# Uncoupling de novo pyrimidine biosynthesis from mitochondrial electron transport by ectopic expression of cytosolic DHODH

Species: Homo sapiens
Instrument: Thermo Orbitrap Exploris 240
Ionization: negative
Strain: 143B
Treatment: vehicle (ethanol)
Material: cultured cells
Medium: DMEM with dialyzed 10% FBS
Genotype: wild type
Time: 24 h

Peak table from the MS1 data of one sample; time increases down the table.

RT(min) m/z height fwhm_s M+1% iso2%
8.31 116.929 2.1e5 12 - -
8.32 352.996 8.3e5 10 - -
8.32 179.056 3.4e5 16 - -
8.32 356.992 3.1e5 7 - -
8.32 165.041 1.9e5 21 - -
8.34 87.045 1.6e5 24 - -
8.35 606.048 6.2e5 14 - -
8.35 354.993 4.3e5 7 - -
8.35 377.085 2.7e5 17 - -
8.35 635.033 2.4e5 11 - -
8.37 67.453 1.1e6 13 - -
8.37 175.025 2.3e5 13 - -
8.38 243.049 2.0e5 6 - -
8.40 101.061 1.5e6 162 - -
8.40 151.519 5.2e5 6 - -
8.40 625.048 3.3e5 17 - -
8.40 268.916 2.3e5 12 - -
8.41 161.046 9.4e5 17 - -
8.41 60.999 6.1e5 7 - -
8.41 341.108 5.9e5 18 - -
8.41 684.051 4.6e5 15 - -
8.41 60.986 4.2e5 8 - -
8.45 100.040 2.2e5 7 - -
8.45 103.004 2.1e5 19 - -
8.45 61.005 1.8e5 11 - -
8.46 151.520 7.7e5 8 - -
8.46 606.115 5.2e5 14 - -
8.46 606.023 3.2e5 7 - -
8.48 67.453 1.8e6 10 - -
8.48 607.089 2.9e5 6 - -
8.48 85.029 2.3e5 15 - -
8.49 705.999 7.9e5 7 - -
8.49 226.864 5.8e5 19 - -
8.49 184.961 2.4e5 20 - -
8.49 111.020 1.6e5 11 - -
8.51 60.986 6.3e5 8 - -
8.51 776.072 3.3e5 10 - -
8.51 60.983 2.4e5 11 - -
8.51 282.038 1.7e5 6 - -
8.51 494.046 1.5e5 6 - -
